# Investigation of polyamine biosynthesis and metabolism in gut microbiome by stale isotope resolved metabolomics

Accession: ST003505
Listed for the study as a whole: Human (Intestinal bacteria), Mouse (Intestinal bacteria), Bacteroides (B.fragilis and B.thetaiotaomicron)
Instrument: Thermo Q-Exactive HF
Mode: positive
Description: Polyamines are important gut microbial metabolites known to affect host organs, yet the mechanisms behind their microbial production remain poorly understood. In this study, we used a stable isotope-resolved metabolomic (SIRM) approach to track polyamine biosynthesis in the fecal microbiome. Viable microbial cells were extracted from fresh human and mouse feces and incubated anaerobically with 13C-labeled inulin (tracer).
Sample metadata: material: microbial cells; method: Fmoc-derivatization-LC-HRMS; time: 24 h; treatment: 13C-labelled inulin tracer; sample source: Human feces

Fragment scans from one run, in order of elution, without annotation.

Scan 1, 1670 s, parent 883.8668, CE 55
849.7554 100
747.9183 80
137.7349 79
87.3743 72
160.0316 72
73.6799 70
63.3234 68
65.8389 67
78.7160 65
83.1839 64
63.7915 64
87.1646 61

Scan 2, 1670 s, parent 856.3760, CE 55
485.5775 100
415.3315 97
429.4746 92
212.9300 88
140.9632 87

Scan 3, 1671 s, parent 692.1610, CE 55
342.2701 100
293.3020 96
222.1420 87
373.7780 85
89.0949 71
73.8953 71

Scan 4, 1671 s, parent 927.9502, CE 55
654.9080 100
454.2373 96
82.0430 90
332.8428 89
440.7982 88

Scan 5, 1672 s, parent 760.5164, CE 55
79.4836 100
640.2514 99
274.4571 94
517.5966 90
85.4447 82
92.3152 80
59.1532 77
156.6280 76
62.7875 75
55.9980 74

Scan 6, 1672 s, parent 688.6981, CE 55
230.9104 100
354.3946 98
367.0943 96
308.1853 92
397.4647 90
96.0229 90
199.7707 89
55.0844 78

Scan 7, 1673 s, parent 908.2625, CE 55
585.1945 100
194.4224 84
213.9616 82
103.5185 79
68.6481 65

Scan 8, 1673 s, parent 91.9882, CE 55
53.0169 100
52.2983 89

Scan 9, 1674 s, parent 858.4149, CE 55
373.1695 100
267.9572 96
81.9158 79
148.8415 79

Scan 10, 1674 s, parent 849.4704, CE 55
638.0440 100
400.9479 91
177.8721 91
368.2071 88

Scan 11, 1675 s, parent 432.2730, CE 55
255.9917 100
191.6687 97
82.6199 93
176.9135 93
138.6990 88
64.4713 85
56.2939 84
52.9237 74

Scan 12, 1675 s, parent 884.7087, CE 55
471.9626 100
181.9801 99
432.6622 99
715.4703 99
243.3050 91
704.5040 90
498.0304 89
697.8129 89
467.0751 83
203.2608 78
69.9738 72

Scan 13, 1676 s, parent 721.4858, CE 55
235.1154 100
320.0457 86
56.9634 84
171.9792 74

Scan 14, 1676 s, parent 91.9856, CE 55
74.4071 100
69.1936 76
52.2727 71

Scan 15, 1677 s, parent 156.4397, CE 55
116.0378 100
62.6962 98
57.5283 84
52.7726 83
58.3973 81
52.2134 80
56.0081 73
54.6823 73
50.0683 70
58.4697 66

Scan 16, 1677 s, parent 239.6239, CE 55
230.3057 100
143.3576 100
56.8940 93
91.0793 93
102.6402 92
148.6644 87
77.5166 86
52.7850 85
56.0331 80

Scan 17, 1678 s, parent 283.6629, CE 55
255.1208 100
196.1422 86
62.9603 83
50.0533 68
52.9872 60

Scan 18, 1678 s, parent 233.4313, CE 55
163.5061 100
120.3649 95
222.7993 87
65.9717 84
147.6448 81
75.9626 78
56.5155 73

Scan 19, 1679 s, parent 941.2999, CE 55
66.6099 100
472.2971 99
428.4648 96
113.1831 92
113.5169 92
232.3842 87

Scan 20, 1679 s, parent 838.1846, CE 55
506.0869 100
396.8817 93
394.8838 88
197.8619 84

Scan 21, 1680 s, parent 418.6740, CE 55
196.9039 100
72.4674 85
144.3196 77
122.2053 76
55.5642 70

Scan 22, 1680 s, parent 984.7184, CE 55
347.2761 100
92.1869 96
218.4574 87
121.9841 84
90.9490 79

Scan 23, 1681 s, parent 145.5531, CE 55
77.9282 100
138.6365 83
63.2906 82
79.0552 78
71.4989 77
52.9186 66
53.7463 64

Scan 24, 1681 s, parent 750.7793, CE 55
375.0102 100
300.3140 93
625.4233 88
221.9781 76

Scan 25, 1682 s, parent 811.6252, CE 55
216.2628 100
172.1548 84
292.2830 82
187.8476 80

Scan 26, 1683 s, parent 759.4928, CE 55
516.9487 100
59.9486 99
550.2403 98
209.0143 92
749.7947 91
122.0057 82
63.0091 77

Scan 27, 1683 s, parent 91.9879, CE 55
76.6807 100
61.2013 93
73.7688 88
54.8117 83
56.3386 81

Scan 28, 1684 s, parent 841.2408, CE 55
729.1103 100
250.7704 94
318.8307 94
302.1165 92

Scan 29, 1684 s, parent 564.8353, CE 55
268.1470 100
274.7468 91
94.1118 89
118.8485 79

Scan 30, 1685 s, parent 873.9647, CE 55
361.9606 100
440.9397 94
78.9084 90
767.1913 83

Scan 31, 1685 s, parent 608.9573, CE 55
135.9671 100
274.2730 97
121.6165 89
109.1006 89
113.4943 87
65.1433 79
64.3607 76

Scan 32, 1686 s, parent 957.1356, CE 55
422.5717 100
409.0770 97
480.3207 93
185.5985 91
452.1787 90
255.5384 87
108.3341 81
107.5109 74

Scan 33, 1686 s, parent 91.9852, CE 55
51.8027 100
78.4796 95
66.9709 90
63.9071 89
52.1371 80
65.9575 80

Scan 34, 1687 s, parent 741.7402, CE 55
340.8309 100
728.7322 100
233.9416 98
261.8074 94
717.0107 92
73.9670 90

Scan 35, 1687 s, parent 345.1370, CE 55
118.9950 100
106.9591 97
55.5499 89
224.6154 88
140.1476 86
188.5502 84
169.3318 83
173.6362 82
190.5950 80
54.3231 72
57.3444 70
54.4057 67

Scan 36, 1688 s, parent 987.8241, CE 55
814.9479 100
284.7578 86
125.0090 68
341.8467 68
86.0574 65

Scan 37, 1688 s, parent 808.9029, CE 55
120.1842 100
188.5192 98
159.4729 98
234.9282 93
405.3837 85
62.8382 75

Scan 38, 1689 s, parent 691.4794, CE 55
347.1534 100
365.9773 87
188.8162 87
417.0246 86
305.1647 84

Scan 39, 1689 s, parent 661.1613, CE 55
96.0799 100
251.9303 99
328.3517 97
83.9706 94

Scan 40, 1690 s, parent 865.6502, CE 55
264.8885 100
161.9786 99
131.9036 98
101.1229 89
148.8414 89
63.0290 77

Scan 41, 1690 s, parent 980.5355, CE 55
797.7502 100
232.7683 74
82.0824 66
233.7785 64

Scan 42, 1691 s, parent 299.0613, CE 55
93.8269 100
63.8037 86
83.7283 83
297.3378 82
80.8147 78
85.7085 76
183.1554 75
96.0069 74
137.7538 68
51.2342 61

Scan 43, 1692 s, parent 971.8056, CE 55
528.5726 100
172.8543 96
187.8175 89
518.6831 88
119.8590 74
255.7779 74
175.8029 74
69.9758 71

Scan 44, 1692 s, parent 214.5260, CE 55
142.7812 100
56.0452 95
116.0090 88
61.5712 86
101.6378 85
129.3906 84
68.7729 82
65.8009 77
50.2223 73
51.1297 70
65.8494 67

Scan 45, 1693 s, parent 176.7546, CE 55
149.9567 100
158.6541 95
85.0385 84
76.4074 82
55.5237 79

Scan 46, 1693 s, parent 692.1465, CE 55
420.3257 100
83.6175 92
326.4557 91
247.2999 88
413.4613 83
59.1200 71
80.5459 70
58.4540 62
52.8376 59

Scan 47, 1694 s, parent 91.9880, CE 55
55.9774 100
69.4897 85

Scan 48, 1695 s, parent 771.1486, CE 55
556.1010 100
557.8288 92
197.7802 85
288.9837 83
167.1997 82
169.8218 79
64.9054 72

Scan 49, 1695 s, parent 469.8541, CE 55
54.0655 100
187.2338 91
266.1361 90
401.0531 85
60.0602 76

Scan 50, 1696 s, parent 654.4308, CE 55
342.9019 100
325.3347 98
555.9769 88
314.3523 88
152.8233 86
211.1788 83
161.9054 80
164.8518 79
106.9922 71
68.8900 70
78.0992 68
71.0628 68

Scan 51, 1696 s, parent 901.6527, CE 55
366.4326 100
593.4172 86
707.2693 82
663.3998 80
425.7459 76
203.1941 75

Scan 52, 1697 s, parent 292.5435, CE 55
104.3242 100
76.7327 91
235.8537 91
77.8321 88
101.6689 85
74.5808 85
155.0450 85
80.3183 84
134.5992 84
82.3621 83
100.3184 82
104.0886 81
51.6109 64

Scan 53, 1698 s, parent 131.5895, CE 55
74.8668 100
78.2411 94
89.6092 94
86.0642 90

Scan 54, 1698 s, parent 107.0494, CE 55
50.3084 100
50.2631 95
54.2517 92

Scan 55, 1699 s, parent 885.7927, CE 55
531.8718 100
172.0728 99
126.0464 98
121.1511 84

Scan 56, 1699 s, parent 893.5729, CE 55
125.1540 100
164.9646 99
818.8008 97
153.1942 97
145.1835 87
70.0825 86
606.1351 85
293.7867 83
95.1244 82
281.3207 78
169.8723 77

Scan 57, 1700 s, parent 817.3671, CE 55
309.7715 100
95.8884 85
66.9802 82
57.0713 68

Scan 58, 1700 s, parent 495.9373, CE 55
65.9892 100
226.7504 98
131.0394 97
110.9407 97

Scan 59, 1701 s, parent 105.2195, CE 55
85.8507 100
98.4279 83
76.8586 79
60.6353 73
54.8672 69

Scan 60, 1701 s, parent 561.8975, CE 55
67.7477 100
233.7407 94
113.4048 93
126.3577 91
76.7932 82
74.9261 79
52.5100 79

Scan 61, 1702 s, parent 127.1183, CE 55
61.9001 100
124.9198 92
60.0231 82
58.0231 80

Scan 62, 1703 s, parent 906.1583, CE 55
588.1876 100
885.9743 90
321.1208 83
540.9469 81

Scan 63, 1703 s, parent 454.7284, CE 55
156.2461 100
227.7659 94
127.7347 92
115.6356 91
50.6238 91
77.5999 88
58.4764 87
240.2499 86
210.9221 82
50.1087 76
88.6300 75

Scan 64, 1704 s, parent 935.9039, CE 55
189.1514 100
785.9948 88
571.9805 85
722.4835 83
367.1637 82
197.1330 73

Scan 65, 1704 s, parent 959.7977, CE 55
96.1227 100
581.9936 95
142.1615 88
83.0635 82
144.8966 82
179.1138 81

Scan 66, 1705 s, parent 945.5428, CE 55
378.3769 100
753.4928 97
109.8796 89
82.0337 86
128.0554 85

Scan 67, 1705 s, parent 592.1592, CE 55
72.6653 100
281.6518 99
163.8653 97
165.5183 93
62.8170 91
109.4610 90
121.7937 89
84.3016 85

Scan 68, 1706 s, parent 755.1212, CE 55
210.8558 100
117.3787 91
436.0679 88
721.0175 86
163.4120 81
117.2062 79
125.4022 75
76.8094 73
61.4284 65
56.6844 64

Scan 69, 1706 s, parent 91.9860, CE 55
75.3760 100
60.8703 97
89.0343 93
60.5447 91
80.7280 87
79.9025 86

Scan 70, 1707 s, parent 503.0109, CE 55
167.0167 100
118.9663 88
456.1989 87
149.9185 76

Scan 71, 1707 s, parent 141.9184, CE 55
63.3267 100
78.2571 98
78.1969 97
51.0362 89

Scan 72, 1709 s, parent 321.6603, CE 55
319.5493 100
269.0794 92
285.7825 87
60.3633 84
59.3361 83
63.2375 82
80.1872 81
53.9511 80
71.4237 79
60.7725 79

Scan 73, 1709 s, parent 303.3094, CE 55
232.5149 100
101.8271 95
76.8727 92
68.1746 88
132.5989 88
81.8766 87
85.5336 84
57.5130 83
98.5995 82
75.2765 81
73.6494 81
71.8730 81
76.0163 81

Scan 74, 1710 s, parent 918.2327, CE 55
873.1511 100
650.3347 83
475.5082 82
393.3946 82
217.1743 79
158.9770 72
80.9533 71
100.8856 69
